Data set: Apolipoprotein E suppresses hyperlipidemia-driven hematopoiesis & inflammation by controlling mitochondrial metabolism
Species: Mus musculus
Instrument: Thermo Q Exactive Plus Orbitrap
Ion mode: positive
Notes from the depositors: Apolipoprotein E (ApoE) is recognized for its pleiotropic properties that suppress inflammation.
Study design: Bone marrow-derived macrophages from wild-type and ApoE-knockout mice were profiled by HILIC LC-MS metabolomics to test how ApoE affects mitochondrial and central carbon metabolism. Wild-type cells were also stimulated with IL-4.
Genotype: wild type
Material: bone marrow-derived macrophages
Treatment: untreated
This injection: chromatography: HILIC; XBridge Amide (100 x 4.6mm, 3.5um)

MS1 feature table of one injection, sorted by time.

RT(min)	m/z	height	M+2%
4.67	273.206	9.0e4	-
4.67	290.232	8.8e4	-
4.67	245.138	8.4e4	-
4.67	374.362	8.3e4	-
4.67	227.128	8.3e4	-
4.67	262.128	7.9e4	-
4.67	167.107	7.8e4	-
4.67	311.162	7.7e4	-
4.67	290.105	7.4e4	-
4.67	327.841	7.1e4	-
4.67	361.365	7.1e4	-
4.67	402.098	7.0e4	-
4.67	314.196	6.8e4	-
4.67	226.107	6.7e4	-
4.67	199.096	6.7e4	-
4.67	372.347	6.6e4	-
4.67	166.097	6.4e4	-
4.67	225.112	6.1e4	-
4.67	273.144	5.9e4	-
4.70	139.915	1.5e6	-
4.70	90.055	1.3e6	-
4.70	172.097	6.5e5	-
4.70	207.159	3.9e5	-
4.70	208.918	3.9e5	-
4.70	107.967	3.4e5	-
4.70	302.196	1.7e5	-
4.70	355.063	1.6e5	-
4.70	260.160	1.2e5	-
4.70	422.195	1.2e5	-
4.70	269.115	1.1e5	-
4.70	310.222	8.8e4	-
4.70	381.168	8.1e4	-
4.70	296.043	8.0e4	-
4.70	239.128	7.8e4	-
4.70	171.101	7.6e4	-
4.70	297.110	7.0e4	-
4.70	281.136	6.9e4	-
4.70	324.147	6.8e4	-
4.70	360.201	6.7e4	-
4.70	256.118	6.6e4	-
4.70	332.242	6.2e4	-
4.70	199.133	6.2e4	-
4.70	309.203	6.0e4	-
4.70	438.378	5.9e4	-
4.70	310.186	5.8e4	-
4.73	231.159	8.5e4	-
4.73	76.039	7.3e4	-
4.73	241.118	6.4e4	-
4.73	444.331	5.4e4	-
4.79	210.052	1.7e5	-
4.79	253.141	1.5e5	-
4.79	166.086	1.3e5	-
4.79	279.093	9.2e4	-
4.79	317.207	7.6e4	-
4.79	207.124	7.4e4	-
4.79	159.076	6.1e4	-
4.79	288.200	5.1e4	-
4.82	273.181	3.8e5	-
4.82	351.158	3.1e5	-
4.82	346.331	2.7e5	-
4.82	393.158	2.6e5	-
4.82	237.110	2.4e5	-
4.82	295.130	1.8e5	-
4.82	279.156	1.3e5	-
4.82	281.172	1.2e5	-
4.82	297.146	1.1e5	-
4.82	194.079	1.0e5	-
4.82	418.058	1.0e5	-
4.82	331.186	7.6e4	-
4.82	230.248	7.4e4	-
4.82	359.217	7.1e4	-
4.82	361.269	6.9e4	-
4.82	295.188	6.2e4	-
4.84	94.053	2.5e5	-
4.84	301.212	1.8e5	-
4.84	331.222	1.4e5	-
4.84	345.201	1.1e5	-
4.84	165.113	1.0e5	-
4.84	484.018	1.0e5	-
4.84	277.141	7.8e4	-
4.87	108.068	2.8e5	-
4.87	329.207	2.0e5	-
4.87	482.020	1.8e5	-
4.87	301.187	1.7e5	-
4.87	359.253	1.5e5	-
4.87	357.238	1.3e5	-
4.87	343.222	1.3e5	-
4.87	652.410	6.3e4	-
4.87	233.099	5.6e4	-
4.87	82.042	5.2e4	-
4.87	345.238	4.8e4	-
4.90	301.176	1.6e5	-
4.96	393.209	6.9e4	-
4.96	426.357	5.6e4	-
4.96	217.129	4.8e4	-
4.99	409.183	1.1e5	-
4.99	453.209	8.5e4	-
4.99	497.236	5.8e4	-
4.99	437.235	5.0e4	-
4.99	81.042	4.7e4	-
5.07	782.567	1.9e5	26
5.07	265.141	1.7e5	-
5.07	808.583	1.2e5	-
5.07	400.342	1.1e5	-
5.07	810.598	1.1e5	-
5.07	768.586	1.1e5	-
5.07	96.064	9.8e4	-
5.07	277.126	8.1e4	-
5.07	81.047	5.3e4	-
5.07	303.141	5.2e4	-
5.10	321.152	1.2e5	-
5.10	760.582	1.1e5	-
5.10	794.603	1.1e5	-
5.10	309.110	9.1e4	-
5.10	724.526	7.8e4	-
5.10	732.551	7.3e4	-
5.10	319.115	6.7e4	-
5.10	758.567	6.7e4	-
5.10	750.540	6.0e4	-
5.10	197.873	5.7e4	-
5.10	787.601	5.1e4	-
5.13	181.899	4.9e4	-
5.19	170.074	6.1e4	-
5.22	152.071	4.1e5	-
5.22	266.173	2.3e5	-
5.22	267.120	1.7e5	-
5.22	373.061	1.6e5	-
5.22	357.087	1.3e5	-
5.22	114.893	8.3e4	-
5.22	786.598	7.8e4	-
5.22	303.097	7.4e4	-
5.22	161.092	7.1e4	-
5.22	311.089	6.9e4	-
5.22	134.060	6.9e4	-
5.22	769.590	6.1e4	-
5.22	353.136	5.9e4	-
5.22	274.274	4.9e4	-
5.22	363.141	4.8e4	-
5.24	112.896	2.7e5	-
5.24	83.063	1.1e5	-
5.24	336.109	1.1e5	-
5.24	293.136	8.6e4	-
5.24	286.310	7.2e4	-
5.24	337.126	6.3e4	-
5.24	150.128	5.9e4	-
5.24	289.081	4.9e4	-
5.24	234.058	4.8e4	-
5.27	217.081	3.4e5	-
5.27	339.156	7.5e4	-
5.30	208.162	5.3e4	-
5.33	233.055	4.7e5	-
5.33	281.090	3.3e5	-
5.33	249.029	2.1e5	-
5.33	331.061	1.4e5	-
5.33	295.094	1.1e5	-
5.33	838.556	9.0e4	-
5.33	812.542	8.9e4	-
5.33	372.310	8.5e4	-
5.33	323.183	8.5e4	-
5.33	836.540	8.4e4	-
5.33	98.919	7.3e4	-
5.33	297.073	6.2e4	-
5.33	265.105	5.7e4	-
5.33	267.006	5.4e4	-
5.33	386.124	5.3e4	-
5.33	235.034	5.3e4	-
5.36	79.029	5.6e5	-
5.36	265.116	1.8e5	-
5.36	315.087	7.4e4	-
5.36	315.141	4.9e4	-
5.36	274.238	4.7e4	-
5.39	295.151	7.0e4	-
5.39	253.105	5.5e4	-
5.42	279.120	8.8e4	-
5.44	83.062	2.4e5	-
5.44	83.064	8.5e4	-
5.44	302.305	5.8e4	-
5.44	249.086	5.5e4	-
5.44	301.162	4.9e4	-
5.47	524.371	5.5e5	-
5.47	81.988	3.8e5	-
5.47	219.039	2.3e5	-
5.47	246.206	2.1e5	-
5.47	544.340	1.6e5	-
5.47	158.843	1.5e5	-
5.47	156.845	1.4e5	-
5.47	235.013	1.1e5	-
5.47	466.329	8.5e4	-
5.47	184.089	8.4e4	-
5.47	150.055	7.8e4	-
5.47	325.198	6.2e4	-
5.47	343.172	6.1e4	-
5.47	96.056	5.3e4	-
5.47	309.167	4.9e4	-
5.47	200.005	4.9e4	-
5.47	282.093	4.8e4	-
5.50	168.066	3.6e5	-
5.50	522.355	2.0e5	-
5.50	245.099	1.1e5	-
5.50	475.325	8.5e4	-
